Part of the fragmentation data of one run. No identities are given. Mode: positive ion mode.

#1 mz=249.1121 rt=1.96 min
++++ >50% at m/z 159.080; 187.075; 249.112.
+++ 20-50% at m/z 129.070; 131.086; 161.096; 189.091; 204.078; 231.101.
++ 5-20% at m/z 128.062; 133.065; 141.070; 143.086; 144.057; 145.065; 157.065; 160.084; 169.076; 170.072; 171.080; 173.060; 175.075; 188.079; 199.075; 203.070; 205.084; 216.078; 221.117.
+ <5% at m/z 146.073; 153.070; 190.095; 198.068; 217.085; 218.093; 219.101; 234.088.

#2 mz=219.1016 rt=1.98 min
++++ >50% at m/z 189.091.
+++ 20-50% at m/z 131.086; 159.080; 174.067; 201.091; 219.101.
++ 5-20% at m/z 129.070; 134.956; 141.070; 157.065; 158.073; 159.007; 169.065; 170.072; 175.075; 186.068; 187.075; 190.094; 191.107.
+ <5% at m/z 114.092; 131.049; 132.089; 137.060; 144.057; 145.065; 145.101; 150.951; 159.116; 160.084; 161.096; 163.076; 173.097; 173.132; 188.083; 192.962; 202.094.

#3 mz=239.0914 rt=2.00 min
++++ >50% at m/z 193.086; 221.081.
++ 5-20% at m/z 178.062; 194.089; 195.101; 222.084; 239.090.
+ <5% at m/z 153.091; 162.068; 177.091.

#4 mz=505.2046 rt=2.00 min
++++ >50% at m/z 205.047.
++ 5-20% at m/z 206.051; 217.084; 293.099; 307.115; 505.204.
+ <5% at m/z 204.076; 249.075; 294.102; 430.159.

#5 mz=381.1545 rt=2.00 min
++++ >50% at m/z 109.065.
+++ 20-50% at m/z 95.050; 97.065; 147.081; 149.060; 149.096; 163.075; 193.086.
++ 5-20% at m/z 69.034; 83.050; 105.070; 107.086; 111.044; 121.065; 121.101; 123.044; 125.060; 131.085; 135.081; 137.060; 161.096; 173.096; 175.075; 177.091; 185.096; 187.075; 189.091; 201.091; 205.086; 211.096; 213.091; 231.102; 249.112; 253.122; 273.112; 299.128.

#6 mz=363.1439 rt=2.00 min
++++ >50% at m/z 97.065; 149.096; 163.075; 177.091; 205.086; 253.122.
+++ 20-50% at m/z 79.055; 95.050; 105.034; 105.070; 107.086; 109.065; 121.065; 121.101; 131.086; 135.081; 137.060; 143.086; 145.065; 147.080; 159.081; 165.055; 175.075; 185.096; 187.075; 191.070; 209.132; 211.112; 213.091; 225.127; 235.112; 271.133; 299.128; 317.139; 345.133; 363.143.

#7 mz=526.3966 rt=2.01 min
++++ >50% at m/z 114.092.
+++ 20-50% at m/z 227.175.
++ 5-20% at m/z 209.165; 226.191; 228.159; 244.202; 340.258; 341.242; 357.286.
+ <5% at m/z 96.081; 113.108; 115.095; 131.118; 169.134; 322.249; 339.275.

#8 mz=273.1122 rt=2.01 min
++++ >50% at m/z 149.060.
+++ 20-50% at m/z 121.065; 199.112; 273.112.
++ 5-20% at m/z 69.034; 69.071; 95.050; 97.065; 107.050; 109.065; 125.060; 137.060; 143.086; 150.063; 157.102; 159.081; 171.081; 171.118; 181.101; 185.096; 203.107; 209.096; 213.091; 227.107; 245.117; 255.102.
+ <5% at m/z 67.055; 123.045; 145.065; 161.060; 183.117; 187.076; 196.088; 212.083; 231.102; 237.091.

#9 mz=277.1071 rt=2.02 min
++++ >50% at m/z 97.065; 147.081; 157.101; 185.096; 193.086.
+++ 20-50% at m/z 79.055; 95.050; 107.050; 119.086; 121.065; 123.044; 125.060; 135.044; 142.078; 143.086; 153.055; 161.096; 171.081; 175.112; 203.107; 213.091; 231.102.
++ 5-20% at m/z 81.070; 105.070; 109.065; 129.070; 131.086; 135.117; 137.060; 145.065; 159.117; 167.086; 169.101; 173.060; 187.112; 189.091.

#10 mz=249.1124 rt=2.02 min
++++ >50% at m/z 159.080; 187.075; 249.112.
+++ 20-50% at m/z 131.086; 161.096; 189.091; 204.078; 231.102.
++ 5-20% at m/z 129.070; 133.065; 135.117; 141.070; 143.086; 144.057; 145.065; 157.065; 160.084; 169.076; 170.072; 171.080; 173.060; 188.079; 199.075; 205.084; 216.078; 218.094; 221.117.
+ <5% at m/z 128.063; 153.070; 175.076; 198.068; 203.070; 206.093; 219.101; 232.105; 234.089.

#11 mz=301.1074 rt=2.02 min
++++ >50% at m/z 143.086; 227.107; 237.091; 255.102; 301.107.
+++ 20-50% at m/z 64.097; 68.998; 69.034; 95.050; 97.065; 109.065; 114.092; 121.065; 129.070; 131.086; 149.060; 159.081; 169.101; 171.080; 171.117; 177.055; 181.101; 185.096; 187.076; 197.096; 199.076; 199.112; 209.096; 211.111; 213.091; 215.106; 241.086; 283.097.
++ 5-20% at m/z 145.101; 161.060; 187.112.

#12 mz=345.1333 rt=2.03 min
++++ >50% at m/z 175.075; 185.096; 187.075; 211.112; 213.092; 239.106; 253.122; 281.117; 299.128.
+++ 20-50% at m/z 63.919; 63.923; 95.050; 137.060; 147.081; 159.081; 161.060; 173.096; 189.091; 197.096; 201.091; 203.070; 209.132; 217.085; 225.091; 225.127; 235.113; 237.128; 241.087; 257.117; 267.100; 271.132; 283.133; 285.111; 301.141; 327.123; 345.133.

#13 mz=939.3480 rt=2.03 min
++++ >50% at m/z 481.168.
++ 5-20% at m/z 349.126; 482.172.
+ <5% at m/z 463.158.

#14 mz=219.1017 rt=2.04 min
++++ >50% at m/z 189.091.
+++ 20-50% at m/z 131.086; 159.080; 174.067; 201.091; 219.101.
++ 5-20% at m/z 64.094; 129.070; 141.070; 144.057; 157.065; 158.073; 169.065; 170.072; 175.075; 186.067; 187.075; 190.094; 191.107; 202.094.
+ <5% at m/z 131.049; 132.089; 134.956; 137.060; 145.065; 160.052; 160.084; 161.095; 163.075; 173.097; 177.091; 188.083.

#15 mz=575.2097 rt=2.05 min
++++ >50% at m/z 575.209.
+ <5% at m/z 237.202; 291.088; 397.126; 443.166.

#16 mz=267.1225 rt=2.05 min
++++ >50% at m/z 249.112.
+++ 20-50% at m/z 159.081; 161.096; 187.075; 189.091.
++ 5-20% at m/z 109.065; 114.091; 131.086; 137.060; 143.085; 144.947; 157.065; 161.060; 167.071; 173.060; 204.078; 205.084; 216.077; 219.102; 221.117; 231.101; 250.115.
+ <5% at m/z 55.018; 56.943; 71.049; 73.047; 85.017; 87.954; 98.976; 99.045; 105.034; 129.070; 145.100; 158.068; 181.086; 183.082.

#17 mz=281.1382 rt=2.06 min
++++ >50% at m/z 171.117; 189.127; 217.122; 281.138.
+++ 20-50% at m/z 147.117; 161.132; 173.133; 199.112; 235.133.
++ 5-20% at m/z 81.070; 93.070; 105.070; 107.086; 119.086; 121.065; 121.101; 131.086; 133.101; 143.086; 145.101; 157.101; 159.117; 172.120; 175.112; 177.127; 190.131; 193.086; 207.137; 218.126; 223.133; 245.117; 263.128.
+ <5% at m/z 95.086; 135.117; 174.136; 179.106.

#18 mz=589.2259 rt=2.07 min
++++ >50% at m/z 589.226.
++ 5-20% at m/z 397.126; 443.167.
+ <5% at m/z 123.045; 139.039; 217.922; 249.112; 290.697; 435.124; 444.172; 455.908; 530.390; 572.376; 574.196.

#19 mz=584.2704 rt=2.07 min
++++ >50% at m/z 249.112.
++ 5-20% at m/z 71.050; 85.029; 114.092; 233.117; 250.115.
+ <5% at m/z 64.019; 64.022; 96.081; 115.095; 187.075; 189.091; 201.090; 209.164; 219.101; 221.117; 227.175; 228.159; 231.101; 251.127; 322.249; 357.284.

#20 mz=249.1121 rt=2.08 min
++++ >50% at m/z 159.080; 187.075; 249.112.
+++ 20-50% at m/z 129.070; 131.086; 161.096; 189.091; 204.078; 231.101.
++ 5-20% at m/z 128.062; 141.070; 143.085; 144.057; 145.065; 157.065; 160.084; 169.076; 170.072; 171.080; 173.059; 188.079; 199.075; 203.070; 205.084; 216.078; 218.093; 219.101; 221.117.
+ <5% at m/z 133.065; 146.073; 153.070; 174.067; 175.075; 190.094; 198.067; 217.085.

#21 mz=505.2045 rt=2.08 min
++++ >50% at m/z 234.086.
+++ 20-50% at m/z 263.089; 277.104.
++ 5-20% at m/z 175.036; 219.063; 235.090; 278.109; 459.293; 505.204.
+ <5% at m/z 114.091; 189.052; 205.047; 247.094; 264.092; 275.090; 293.099; 477.304; 478.289.

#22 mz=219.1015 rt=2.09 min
++++ >50% at m/z 174.067; 189.091.
+++ 20-50% at m/z 131.086; 159.080; 175.074; 190.094; 201.091; 219.101.
++ 5-20% at m/z 129.070; 132.089; 141.070; 157.065; 158.072; 160.084; 169.064; 170.071; 186.067; 191.108; 202.094; 203.107.
+ <5% at m/z 63.928; 130.072; 131.049; 137.060; 142.073; 143.086; 144.057; 145.065; 160.052; 161.096; 163.075; 171.080; 176.079; 177.091; 187.073; 188.083.

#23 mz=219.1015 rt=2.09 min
++++ >50% at m/z 189.091.
+++ 20-50% at m/z 131.086; 159.080; 174.067; 201.091; 219.102.
++ 5-20% at m/z 129.070; 141.070; 157.065; 158.073; 169.065; 170.072; 175.074; 186.068; 190.094; 191.107.
+ <5% at m/z 131.049; 132.089; 137.060; 145.065; 160.052; 160.083; 161.096; 163.075; 187.074; 188.083; 202.095.

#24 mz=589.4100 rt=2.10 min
++++ >50% at m/z 589.412.
+ <5% at m/z 63.924; 63.927.

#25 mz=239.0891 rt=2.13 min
++++ >50% at m/z 193.086; 239.089.
+++ 20-50% at m/z 221.081.
++ 5-20% at m/z 222.084.
+ <5% at m/z 81.071; 85.029; 89.060; 95.049; 95.086; 111.043; 135.080; 137.060; 153.091; 158.154; 175.076; 177.091; 178.062; 179.069; 183.115; 193.121; 194.089; 195.102.

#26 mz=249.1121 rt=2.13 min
++++ >50% at m/z 159.080; 187.075; 249.112.
+++ 20-50% at m/z 131.086; 161.096; 189.091; 204.078; 231.101.
++ 5-20% at m/z 105.034; 129.070; 141.070; 143.086; 144.057; 157.065; 160.084; 169.076; 170.072; 171.080; 173.059; 188.079; 198.067; 199.075; 203.070; 205.084; 216.078; 221.117.
+ <5% at m/z 128.062; 133.065; 145.064; 172.051; 175.075; 190.095; 206.094; 218.094; 219.100; 221.081.

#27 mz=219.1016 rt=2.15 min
++++ >50% at m/z 189.091.
+++ 20-50% at m/z 131.086; 159.080; 174.067; 201.091; 219.101.
++ 5-20% at m/z 129.070; 141.070; 157.065; 158.073; 169.064; 170.072; 175.075; 186.067; 190.094; 191.106.
+ <5% at m/z 131.049; 132.089; 137.059; 144.057; 145.065; 160.052; 160.084; 161.096; 163.075; 187.074; 188.083; 202.094.

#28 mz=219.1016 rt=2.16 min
++++ >50% at m/z 189.091.
+++ 20-50% at m/z 131.086; 159.080; 174.067; 190.094; 201.091; 219.101.
++ 5-20% at m/z 129.070; 132.089; 141.070; 157.065; 158.072; 160.084; 169.065; 170.071; 175.073; 186.067; 202.094.
+ <5% at m/z 130.073; 131.049; 137.060; 142.073; 143.086; 144.057; 145.065; 160.052; 161.096; 163.075; 171.080; 176.079; 187.072; 188.083; 191.108; 203.108.

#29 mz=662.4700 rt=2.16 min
++++ >50% at m/z 662.465.
+ <5% at m/z 63.992; 63.995.

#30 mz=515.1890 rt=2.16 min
++++ >50% at m/z 515.189.
++ 5-20% at m/z 114.092; 177.055.
+ <5% at m/z 98.078; 129.972; 137.060; 138.963; 175.039; 438.261.

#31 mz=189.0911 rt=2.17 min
++++ >50% at m/z 189.091.
+++ 20-50% at m/z 129.070; 174.067.
++ 5-20% at m/z 157.065; 158.072; 161.060; 161.096.
+ <5% at m/z 79.022; 91.055; 105.070; 119.049; 119.086; 128.062; 130.072; 131.086; 133.064; 133.101; 143.085; 144.947; 145.101; 146.072; 147.080; 147.117; 162.063; 162.099; 171.080; 175.071.

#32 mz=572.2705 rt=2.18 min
++++ >50% at m/z 167.070.
+++ 20-50% at m/z 193.086.
++ 5-20% at m/z 161.060; 163.075; 168.073; 181.086.
+ <5% at m/z 107.049; 114.091; 131.049; 133.065; 137.060; 151.076; 179.070; 187.076; 201.091; 219.101; 233.118; 237.112; 323.129; 355.153.

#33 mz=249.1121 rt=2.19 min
++++ >50% at m/z 159.080; 187.075; 249.112.
+++ 20-50% at m/z 129.070; 131.086; 161.096; 189.091; 204.078; 231.101.
++ 5-20% at m/z 141.070; 143.086; 144.057; 145.065; 157.065; 160.083; 169.076; 170.072; 171.080; 173.060; 175.076; 188.080; 199.075; 203.070; 205.084; 216.078; 221.116.
+ <5% at m/z 128.062; 133.065; 146.073; 153.070; 190.062; 190.094; 206.093; 217.085; 218.093; 221.081.

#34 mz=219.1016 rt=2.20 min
++++ >50% at m/z 189.091.
+++ 20-50% at m/z 131.086; 159.081; 174.068; 201.091; 219.101.
++ 5-20% at m/z 129.070; 141.070; 157.065; 158.072; 169.065; 170.072; 175.075; 186.068; 190.094; 191.107; 202.094.
+ <5% at m/z 114.092; 131.049; 132.089; 134.956; 137.060; 144.057; 160.052; 160.083; 161.096; 163.076; 187.075; 188.084; 192.962.

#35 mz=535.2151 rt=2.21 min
++++ >50% at m/z 205.047; 234.086; 293.099; 307.115.
++ 5-20% at m/z 206.050; 218.055; 219.062; 235.090; 247.094; 249.073; 294.103; 308.118; 535.215.
+ <5% at m/z 189.052; 233.078; 250.079; 305.099; 323.111; 412.147.

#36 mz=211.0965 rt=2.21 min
++++ >50% at m/z 179.070.
+++ 20-50% at m/z 123.044; 151.075; 167.070.
++ 5-20% at m/z 105.070; 121.065; 133.065; 149.060; 180.074; 181.086; 193.086; 211.096.
+ <5% at m/z 91.055; 93.070; 119.049; 123.080; 137.060; 147.044; 150.068; 151.039; 161.060; 161.070; 165.091; 168.074.

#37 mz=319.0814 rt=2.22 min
++++ >50% at m/z 167.034.
+++ 20-50% at m/z 147.044.
++ 5-20% at m/z 114.092; 123.044; 165.055; 168.037.
+ <5% at m/z 119.049; 179.034; 197.044.

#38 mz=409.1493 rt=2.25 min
++++ >50% at m/z 83.050; 111.044; 114.092; 125.060; 133.065; 147.080; 153.055; 159.081; 161.060; 175.075; 203.070.
+++ 20-50% at m/z 59.050; 67.055; 69.034; 83.013; 95.049; 97.029; 105.070; 119.086; 123.044; 131.085; 135.081; 139.039; 151.039; 151.075; 163.076; 173.096; 177.055; 179.070; 185.059; 187.075; 189.054; 191.070; 193.086; 201.091; 215.070.

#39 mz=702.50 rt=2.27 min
++++ >50% at m/z 701.493; 702.496.

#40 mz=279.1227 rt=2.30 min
++++ >50% at m/z 159.117; 187.112; 215.107.
+++ 20-50% at m/z 143.086; 145.101; 171.117; 173.096; 175.112; 197.096; 237.076; 261.112; 279.123.
++ 5-20% at m/z 63.952; 97.029; 105.070; 107.086; 114.092; 119.086; 131.086; 147.081; 149.023; 157.101; 160.120; 165.091; 169.101; 177.091; 188.115; 191.070; 191.107; 205.123; 216.110; 219.102; 221.081; 221.116; 233.117; 243.101.

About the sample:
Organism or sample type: Euphorbiaceae
Instrument: Q-Exactive Plus
Preparation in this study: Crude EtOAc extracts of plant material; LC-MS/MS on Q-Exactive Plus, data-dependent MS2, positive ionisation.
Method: Q-Exactive Plus, ddMS2, positive mode
Setting: New Caledonia
Material: plant crude extract
Extract: ethyl acetate
Dataset: New Caledonian Euphorbiaceae part2
